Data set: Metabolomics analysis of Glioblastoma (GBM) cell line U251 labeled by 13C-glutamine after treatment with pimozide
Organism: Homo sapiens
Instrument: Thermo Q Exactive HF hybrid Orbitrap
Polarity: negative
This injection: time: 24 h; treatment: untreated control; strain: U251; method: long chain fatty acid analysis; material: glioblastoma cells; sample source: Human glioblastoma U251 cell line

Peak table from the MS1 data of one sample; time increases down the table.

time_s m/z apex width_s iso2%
1146 381.374 1.3e5 8 -
1148 472.347 7.2e4 7 -
1149 740.526 1.2e5 7 19
1150 772.532 4.0e5 5 15
1150 580.496 1.3e5 3 -
1150 594.512 8.0e4 3 23
1150 762.570 1.2e5 6 -
1150 776.587 6.1e4 6 -
1151 788.587 6.8e4 4 -
1153 277.181 7.5e4 13 -
1156 778.564 3.4e5 4 -
1156 748.532 3.3e5 4 -
1156 792.580 2.0e5 4 14
1156 779.567 1.6e5 4 -
1159 596.527 6.1e4 3 32
1160 582.511 9.4e4 3 -
1162 223.001 7.1e4 84 -
1162 223.020 7.6e4 47 -
1162 255.026 7.1e4 62 -
1162 453.396 1.1e5 3 -
1164 413.364 6.5e4 3 -
1165 313.079 1.2e5 3 15
1165 729.180 9.6e4 3 52
1165 239.060 6.9e4 3 -
1167 774.548 1.4e5 7 16
1167 537.489 8.2e4 3 -
1168 766.543 1.2e5 4 -
1169 790.543 3.5e5 3 15
1170 393.374 2.1e5 3 10
1173 692.326 2.4e5 2 9
1173 678.311 1.9e5 2 11
1174 582.511 4.2e5 3 21
1174 596.527 2.4e5 3 23
1174 579.511 8.5e4 3 -
1175 716.526 3.4e5 8 12
1180 792.558 3.2e5 4 14
1183 658.240 9.8e4 1 40
1183 685.259 8.0e4 2 -
1183 473.283 2.0e5 3 -
1183 682.286 1.6e5 4 10
1183 668.269 6.1e4 4 -
1183 196.026 2.9e5 9 -
1183 571.498 2.4e5 2 38
1184 598.517 2.5e5 2 10
1184 774.548 2.1e5 4 -
1185 649.515 9.5e4 7 -
1185 578.528 1.4e5 11 -
1185 636.279 3.0e5 2 9
1186 790.601 1.7e5 6 -
1186 750.548 3.0e5 5 15
1188 381.374 1.3e5 3 -
1194 776.563 1.7e5 10 -
1197 409.406 1.6e5 5 -
1199 750.548 2.4e5 7 -
1201 300.992 7.9e4 80 -
1201 487.021 7.6e4 80 -
1201 271.002 7.5e4 80 -
1201 298.996 6.4e4 80 -
1203 247.001 9.9e4 80 -
1203 223.001 8.0e4 79 -
1203 262.994 6.1e4 80 -
1203 320.999 7.5e4 80 -
1204 358.995 1.1e5 80 -
1204 264.992 9.7e4 80 -
1207 481.427 1.2e5 3 -
1211 395.390 3.3e5 3 -
1211 720.358 3.0e5 2 11
1211 706.342 2.1e5 2 12
1213 455.015 8.4e4 80 -
1213 423.008 9.8e4 80 -
1214 335.015 6.1e4 80 -
1214 423.421 7.8e4 6 -
1218 419.037 6.5e4 79 -
1218 274.996 8.1e4 80 -
1219 257.005 8.7e4 80 -
1220 355.022 1.5e5 80 -
1220 319.038 6.1e4 75 -
1221 686.272 3.0e5 2 -
1221 710.317 2.4e5 4 12
1221 696.301 1.6e5 2 -
1221 215.093 1.5e5 4 -
1221 283.265 1.5e5 65 -
1221 293.176 1.0e5 3 -
1221 714.294 8.9e4 2 -
1221 257.103 7.6e4 4 -
1221 768.558 6.7e4 2 -
1221 752.563 2.4e5 2 14
1221 186.114 1.4e5 3 -
1221 277.181 1.2e5 35 -
1221 273.098 6.4e4 3 -
1221 744.557 3.4e5 2 11
1221 473.283 3.0e5 3 -
1221 713.291 2.9e5 2 -
1221 474.363 2.3e5 2 -
1221 255.233 1.8e5 65 -
1221 688.270 1.2e5 2 -
1221 245.103 9.4e4 3 -
1221 325.184 9.0e4 2 -
1221 687.275 9.0e4 2 -
1221 201.077 8.9e4 5 -
